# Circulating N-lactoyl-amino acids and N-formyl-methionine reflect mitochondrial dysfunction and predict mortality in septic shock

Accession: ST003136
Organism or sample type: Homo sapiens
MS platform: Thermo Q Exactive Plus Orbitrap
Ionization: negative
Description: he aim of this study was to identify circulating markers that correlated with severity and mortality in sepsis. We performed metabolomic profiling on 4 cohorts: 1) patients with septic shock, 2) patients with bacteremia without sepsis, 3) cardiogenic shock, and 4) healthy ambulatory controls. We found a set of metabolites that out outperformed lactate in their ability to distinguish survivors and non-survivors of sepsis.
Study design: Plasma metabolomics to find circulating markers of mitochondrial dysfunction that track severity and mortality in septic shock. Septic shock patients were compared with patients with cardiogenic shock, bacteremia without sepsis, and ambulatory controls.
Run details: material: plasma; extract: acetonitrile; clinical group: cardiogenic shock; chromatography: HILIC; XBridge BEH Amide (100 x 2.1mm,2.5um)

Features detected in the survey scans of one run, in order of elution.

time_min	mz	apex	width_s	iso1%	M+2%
3.86	144.012	3.1e5	5	-	-
3.86	312.909	2.7e5	7	23	39
3.86	160.842	2.6e5	46	-	-
3.86	496.094	2.2e5	6	-	-
3.86	443.192	2.2e5	6	-	-
3.86	158.939	2.1e5	9	-	-
3.86	303.002	1.6e5	9	-	-
3.86	289.636	1.6e5	6	-	-
3.86	309.652	1.6e5	10	-	-
3.86	121.051	1.5e5	7	-	-
3.86	229.119	1.3e5	5	-	-
3.86	267.124	1.3e5	6	-	-
3.86	209.934	1.3e5	10	-	-
3.86	296.644	1.1e5	9	-	-
3.86	262.039	1.1e5	6	-	-
3.86	234.931	1.1e5	12	-	-
3.86	303.652	9.7e4	12	-	-
3.86	286.912	9.4e4	5	-	-
3.86	333.119	9.3e4	5	-	-
3.86	144.103	9.2e4	9	-	-
3.86	227.104	8.7e4	6	-	-
3.86	114.935	7.9e4	11	-	-
3.86	314.151	7.7e4	10	-	-
3.86	177.040	7.1e4	13	-	-
3.86	300.968	4.7e4	5	-	-
3.86	145.087	4.2e4	21	-	-
3.86	242.985	3.7e4	16	-	-
3.88	194.906	8.9e5	11	-	-
3.88	509.276	8.6e5	5	30	-
3.88	159.103	8.2e5	6	-	-
3.88	336.073	7.9e5	5	-	-
3.88	315.042	7.2e5	10	11	-
3.88	195.053	7.0e5	5	-	-
3.88	210.932	6.0e5	6	-	-
3.88	545.253	5.0e5	6	30	29
3.88	168.832	4.7e5	9	-	-
3.88	132.900	4.7e5	6	-	-
3.88	160.936	4.1e5	5	-	-
3.88	421.126	3.8e5	6	20	-
3.88	252.942	3.8e5	11	-	-
3.88	457.102	3.6e5	5	-	-
3.88	137.892	3.3e5	7	-	-
3.88	193.035	2.7e5	6	-	-
3.88	267.074	2.6e5	7	-	-
3.88	219.037	2.6e5	9	-	-
3.88	544.084	2.5e5	4	-	-
3.88	222.968	2.0e5	10	-	-
3.88	492.110	1.8e5	5	-	-
3.88	343.995	1.7e5	9	-	-
3.88	303.050	1.6e5	6	-	-
3.88	159.845	1.4e5	11	-	-
3.88	321.156	1.4e5	10	-	-
3.88	238.913	1.2e5	5	-	-
3.88	159.939	1.2e5	4	-	-
3.88	158.871	1.0e5	10	-	-
3.88	125.900	8.7e4	17	-	-
3.88	251.945	8.6e4	12	-	-
3.88	246.992	8.0e4	5	-	-
3.88	176.961	7.9e4	10	-	-
3.88	341.070	7.9e4	5	-	-
3.88	488.999	7.8e4	7	-	-
3.88	170.829	7.2e4	9	-	-
3.88	165.838	7.1e4	10	-	-
3.88	160.868	7.0e4	11	-	-
3.88	156.043	7.0e4	14	-	-
3.88	300.067	6.8e4	12	-	-
3.88	308.644	6.5e4	9	-	-
3.88	315.652	5.9e4	5	-	-
3.88	111.009	5.3e4	22	-	-
3.88	280.938	5.3e4	17	-	-
3.88	217.062	5.2e4	9	-	-
3.88	112.896	4.7e4	9	-	-
3.88	321.042	4.3e4	9	-	-
3.90	213.017	8.8e5	9	8	32
3.90	150.887	8.8e5	10	-	-
3.90	152.884	8.6e5	10	-	-
3.90	269.067	6.2e5	5	-	-
3.90	220.971	5.0e5	10	-	-
3.90	98.967	4.5e5	15	-	-
3.90	201.027	4.0e5	9	-	-
3.90	276.978	4.0e5	10	-	-
3.90	154.881	2.8e5	10	-	-
3.90	158.021	2.6e5	9	-	-
3.90	206.095	2.4e5	5	-	-
3.90	528.090	2.4e5	5	-	-
3.90	174.964	2.1e5	12	-	-
3.90	294.113	2.0e5	4	-	-
3.90	115.015	2.0e5	13	-	-
3.90	278.975	1.9e5	9	-	-
3.90	161.842	1.7e5	10	-	-
3.90	195.906	1.5e5	9	-	-
3.90	235.068	1.4e5	9	-	-
3.90	302.644	1.3e5	9	-	-
3.90	117.929	1.1e5	13	-	-
3.90	200.986	1.1e5	11	-	-
3.90	283.636	9.4e4	5	-	-
3.90	168.858	9.3e4	10	-	-
3.90	128.999	9.1e4	5	-	-
3.90	275.036	8.8e4	10	-	-
3.90	221.034	8.2e4	6	-	-
3.90	173.057	7.8e4	15	-	-
3.90	275.982	7.7e4	11	-	-
3.90	236.953	6.8e4	10	-	-
3.90	277.978	6.7e4	12	-	-
3.90	157.037	6.1e4	11	-	-
3.90	163.840	6.0e4	10	-	-
3.90	237.066	5.6e4	9	-	-
3.90	316.890	5.2e4	9	-	-
3.90	301.636	5.1e4	7	-	-
3.90	271.041	4.9e4	11	-	-
3.90	301.052	4.8e4	9	-	-
3.90	231.028	4.6e4	9	-	-
3.90	222.991	4.0e4	10	-	-
3.90	134.036	3.9e4	7	-	-
3.92	268.801	8.5e5	9	-	-
3.92	210.842	6.1e5	9	-	-
3.92	266.804	5.2e5	9	-	-
3.92	270.798	5.2e5	9	-	-
3.92	201.054	5.2e5	6	-	-
3.92	429.167	4.9e5	5	-	-
3.92	199.038	4.8e5	5	-	-
3.92	208.845	4.5e5	9	-	-
3.92	169.834	3.8e5	12	-	-
3.92	167.837	3.5e5	11	-	-
3.92	251.129	3.2e5	6	-	-
3.92	212.840	2.7e5	9	-	-
3.92	284.775	2.6e5	9	-	-
3.92	326.760	2.4e5	9	-	-
3.92	241.145	2.1e5	4	-	-
3.92	286.772	1.9e5	9	-	-
3.92	272.795	1.8e5	9	-	-
3.92	201.035	1.8e5	6	-	-
3.92	825.840	1.7e5	6	-	-
3.92	293.176	1.7e5	10	-	-
3.92	148.991	1.7e5	9	-	-
3.92	175.001	1.6e5	7	-	-
3.92	203.051	1.6e5	7	-	-
3.92	476.183	1.5e5	7	-	-
3.92	282.778	1.4e5	9	-	-
3.92	255.160	1.4e5	7	-	-
3.92	226.816	1.2e5	7	-	-
3.92	386.716	1.1e5	7	-	-
3.92	389.138	1.0e5	10	-	-
3.92	342.734	1.0e5	9	-	-
3.92	330.754	9.9e4	9	-	-
3.92	384.719	9.9e4	7	-	-
3.92	186.077	9.8e4	9	-	-
3.92	166.861	9.1e4	9	-	-
3.92	153.869	9.0e4	9	-	-
3.92	405.132	8.2e4	6	-	-
3.92	344.731	8.0e4	7	-	-
3.92	444.674	7.6e4	5	-	-
3.92	224.819	7.6e4	9	-	-
3.92	329.153	7.3e4	7	-	-
3.92	294.993	7.3e4	7	-	-
3.92	402.689	6.9e4	6	-	-
3.92	442.677	6.9e4	5	-	-
3.92	214.837	6.8e4	7	-	-
3.92	173.829	6.6e4	9	-	-
3.92	277.096	6.2e4	5	-	-
3.92	155.866	5.8e4	7	-	-
3.92	400.692	5.8e4	5	-	-
3.92	346.728	5.7e4	5	-	-
3.92	134.047	5.5e4	17	-	-
3.92	173.968	5.3e4	9	-	-
3.92	502.633	4.9e4	5	-	-
3.92	460.648	4.5e4	6	-	-
3.92	155.046	4.4e4	5	-	-
3.94	233.103	4.2e5	5	-	-
3.94	197.808	4.1e5	11	-	-
3.94	173.004	3.9e5	7	-	-
3.94	195.811	3.1e5	12	-	-
3.94	130.957	2.4e5	7	-	-
3.94	171.832	2.1e5	11	-	-
3.94	328.757	2.0e5	7	-	-
3.94	91.030	2.0e5	12	-	-
3.94	229.145	1.9e5	5	-	-
3.94	354.120	1.8e5	5	-	-
3.94	199.805	1.8e5	11	-	-
3.94	386.100	1.6e5	5	-	-
3.94	325.081	1.6e5	6	-	-
3.94	399.130	1.6e5	6	-	-
3.94	210.067	1.5e5	5	-	-
3.94	324.763	1.2e5	7	-	-
3.94	114.936	1.1e5	12	-	-
3.94	99.009	8.1e4	10	-	-
3.94	288.769	5.9e4	7	-	-
3.94	135.971	5.0e4	10	-	-
3.94	214.997	4.3e4	16	-	-
3.96	368.117	3.6e5	5	-	-
3.96	401.146	3.0e5	6	18	-
3.96	319.047	9.1e4	5	-	-
3.96	211.047	7.3e4	5	-	-
3.98	160.062	8.7e5	6	-	-
3.98	112.052	6.7e5	7	-	-
3.98	220.024	3.3e5	5	-	-
3.98	143.035	2.2e5	5	-	-
3.98	185.045	1.2e5	4	-	-
3.98	236.057	9.0e4	6	-	-
3.98	142.910	4.2e4	10	-	-
3.98	130.931	4.2e4	7	-	-
3.98	129.031	3.0e4	5	-	-
4.00	131.071	2.0e5	6	-	-
4.00	109.041	8.4e4	21	-	-
4.00	74.962	7.1e4	6	-	-
4.00	132.921	4.9e4	5	-	-
4.00	175.098	3.8e4	5	-	-
4.00	130.041	3.0e4	5	-	-
4.00	123.056	2.9e4	6	-	-
4.02	300.040	8.9e5	6	8	-
4.02	685.927	2.5e5	6	-	-
4.02	640.925	1.1e5	5	-	-
4.02	434.917	7.8e4	5	-	-
4.02	267.091	2.5e4	5	-	-
4.04	82.954	7.1e5	16	-	-
4.04	230.997	5.4e5	6	-	-
4.04	471.033	3.8e5	4	-	-
4.04	597.209	3.3e5	10	32	-
4.04	119.947	3.2e5	13	-	-
4.04	84.951	2.8e5	15	-	-
4.04	124.002	2.6e5	15	-	-
4.04	209.013	2.3e5	5	-	-
4.04	182.032	2.2e5	7	-	-
4.04	378.955	2.0e5	6	-	-
4.04	385.150	1.8e5	5	-	-
4.04	119.017	1.7e5	17	-	-
4.04	250.982	1.1e5	5	-	-
4.04	121.944	1.1e5	16	-	-
4.04	187.073	9.2e4	5	-	-
4.04	215.067	8.5e4	7	-	-
4.04	273.107	8.4e4	5	-	-
4.04	98.949	8.2e4	4	-	-
4.04	392.933	8.2e4	6	-	-
4.04	252.979	7.9e4	5	-	-
4.04	373.102	7.3e4	5	-	-
4.04	687.925	7.2e4	5	-	-
4.04	116.934	6.0e4	16	-	-
4.04	314.906	5.9e4	5	-	-
4.04	167.997	5.5e4	5	-	-
4.06	121.030	8.0e5	6	-	-
4.06	443.156	7.5e5	8	26	-
4.06	111.020	5.9e5	5	-	-
4.06	116.051	5.8e5	7	-	-
4.06	133.051	5.4e5	6	-	-
4.06	155.010	5.4e5	5	-	-
4.06	188.056	5.2e5	5	-	-
4.06	319.000	4.8e5	8	18	65
4.06	487.113	4.7e5	5	32	-
4.06	407.173	4.4e5	5	-	-
4.06	429.154	4.0e5	5	25	-
4.06	285.086	3.5e5	7	-	-
4.06	241.057	3.4e5	5	-	-
4.06	809.808	2.4e5	12	-	-
4.06	204.080	2.3e5	6	-	-
4.06	371.105	1.9e5	7	-	-
4.06	227.104	1.9e5	5	-	-
4.06	376.959	1.9e5	5	-	-
4.06	545.072	1.8e5	5	-	-
4.06	153.031	1.8e5	6	-	-
4.06	465.138	1.7e5	8	-	-
4.06	259.012	1.5e5	5	-	-
4.06	547.069	1.4e5	5	-	-
4.06	231.077	9.5e4	5	-	-
4.06	171.139	4.6e4	18	-	-
4.08	270.975	8.8e5	6	-	-
4.08	103.004	6.1e5	27	-	-
4.08	302.110	4.4e5	5	-	-
4.08	264.089	3.6e5	6	-	-
4.08	235.045	3.0e5	6	-	-
4.08	147.030	2.6e5	11	-	-
4.08	277.015	2.5e5	6	-	-
4.08	273.986	2.2e5	7	-	-
4.08	192.998	2.0e5	9	-	-
4.08	283.012	1.1e5	9	-	-
4.10	147.045	9.2e5	6	-	-
4.10	357.066	7.6e5	7	-	-
4.10	215.033	6.7e5	7	-	-
4.10	291.996	3.8e5	6	-	-
4.10	287.990	3.3e5	6	-	-
4.10	260.082	3.2e5	5	-	-
4.10	196.048	2.9e5	5	-	-
4.10	269.979	2.0e5	9	-	-
4.10	289.986	1.5e5	10	-	-
4.12	163.061	6.0e5	8	-	-
4.12	253.093	4.8e5	6	-	-
4.12	126.905	4.5e5	8	-	-
4.12	781.812	4.1e5	7	-	-
4.12	296.043	3.7e5	6	-	-
4.12	501.104	3.1e5	5	-	-
4.12	746.907	2.8e5	7	-	-
4.12	243.968	2.6e5	6	-	-
4.12	114.024	2.5e5	8	-	-
4.12	207.058	2.4e5	8	-	-
4.12	79.990	2.1e5	7	-	-
4.12	165.069	2.1e5	7	-	-
4.12	206.067	1.9e5	9	-	-
4.12	298.990	1.9e5	7	-	-
4.12	144.045	1.8e5	10	-	-
4.12	360.077	1.7e5	7	-	-
4.12	256.103	1.6e5	5	-	-
4.12	115.921	1.6e5	9	-	-
4.12	246.075	1.0e5	9	-	-
4.14	192.066	8.5e5	7	-	-
4.14	115.020	6.9e5	10	-	-
4.14	207.077	6.1e5	7	-	-
4.14	683.911	5.5e5	6	-	-
4.14	293.033	5.3e5	5	-	-
4.14	723.883	5.2e5	7	33	-
4.14	93.039	4.7e5	7	-	-
4.14	89.484	4.6e5	6	-	-
4.14	125.001	2.6e5	6	-	-
4.14	217.012	2.0e5	7	-	-
4.14	356.070	1.9e5	7	-	-
4.14	99.020	1.9e5	31	-	-
4.14	80.212	1.4e5	6	-	-
4.14	148.980	1.4e5	8	-	-
4.16	146.983	3.7e5	9	-	-
4.16	118.031	3.3e5	9	-	-
4.16	185.076	3.3e5	7	-	-
4.16	627.375	3.0e5	5	-	-
4.16	279.099	2.9e5	6	-	-
4.16	117.056	2.9e5	9	-	-
4.16	222.030	2.8e5	6	-	-
4.16	685.908	1.6e5	6	-	-
4.16	741.870	1.4e5	6	-	-
4.18	89.052	7.4e5	10	-	-
4.18	200.061	7.3e5	6	-	-
4.18	204.067	6.1e5	6	-	-
4.18	215.054	2.8e5	5	-	-
4.18	206.074	2.7e5	7	-	-
4.20	174.037	3.3e5	12	-	-
4.20	116.972	2.5e5	9	-	-
4.20	279.087	2.4e5	8	-	-
4.20	221.006	2.1e5	7	-	-
4.20	331.033	1.9e5	10	-	-
4.20	127.015	7.8e4	50	-	-
4.22	261.088	6.1e5	7	10	-
4.22	833.805	4.1e5	4	-	-
4.22	130.082	3.6e5	4	-	-
4.22	185.043	9.1e4	7	-	-
4.24	212.090	2.2e5	6	-	-
4.24	158.082	1.9e5	7	-	-
4.24	940.925	1.5e5	7	-	-
4.24	114.936	1.1e5	7	-	-
4.26	131.084	2.6e5	7	-	-
4.26	86.319	2.2e5	5	-	-
4.26	103.044	1.4e5	6	-	-
4.26	190.072	1.1e5	6	-	-
4.26	271.052	8.6e4	7	-	-
4.26	893.784	7.0e4	8	-	-
4.26	177.128	6.6e4	25	-	-
4.26	887.863	6.0e4	11	-	-
4.26	306.049	4.6e4	9	-	-
4.28	90.206	6.9e5	6	-	-
4.28	269.055	3.8e5	8	-	-
4.28	223.098	3.5e5	7	-	-
4.28	233.078	2.9e5	6	-	-
4.28	295.140	2.5e5	5	-	-
4.28	92.989	1.5e5	3	-	-
4.28	93.097	1.5e5	5	-	-
4.28	90.204	1.5e5	9	-	-
4.28	161.082	8.0e4	7	-	-
4.28	116.934	6.1e4	36	-	-
4.28	553.230	5.7e4	7	-	-
4.28	122.025	5.5e4	11	-	-
4.28	90.426	4.9e4	9	-	-
4.28	265.075	4.8e4	11	-	-
4.29	92.877	8.2e5	5	-	-
4.29	91.051	7.5e5	6	-	-
4.29	147.066	7.0e5	3	7	-
4.29	818.853	5.9e5	6	23	-
4.29	906.904	3.7e5	3	-	-
4.29	860.865	2.7e5	6	-	-
4.29	821.852	2.5e5	7	30	-
4.29	143.046	2.2e5	6	-	-
4.29	253.072	2.0e5	7	-	-
4.29	165.019	1.9e5	11	-	-
4.29	90.428	1.7e5	7	-	-
4.29	193.964	1.7e5	6	-	-
4.29	90.317	1.1e5	7	-	-
4.29	203.093	1.1e5	7	-	-
4.29	203.589	1.0e5	6	-	-
4.29	119.045	9.6e4	12	-	-
4.29	859.811	9.5e4	6	-	-
4.29	86.431	9.4e4	5	-	-
4.29	417.213	7.4e4	8	-	-
4.29	158.939	7.0e4	9	-	-
4.29	103.015	6.6e4	7	-	-
4.29	979.936	6.2e4	6	-	-
4.29	861.805	5.7e4	9	-	-
4.29	309.100	4.9e4	6	-	-
4.29	296.074	3.7e4	7	-	-
4.29	253.217	3.1e4	30	-	-
4.31	879.864	5.2e5	5	-	-
4.31	283.264	1.7e5	51	-	-
4.31	90.031	9.3e4	7	-	-
4.31	253.108	8.3e4	5	-	-
4.31	302.110	7.7e4	8	-	-
4.31	419.229	7.6e4	6	-	-
4.31	896.894	6.2e4	5	-	-
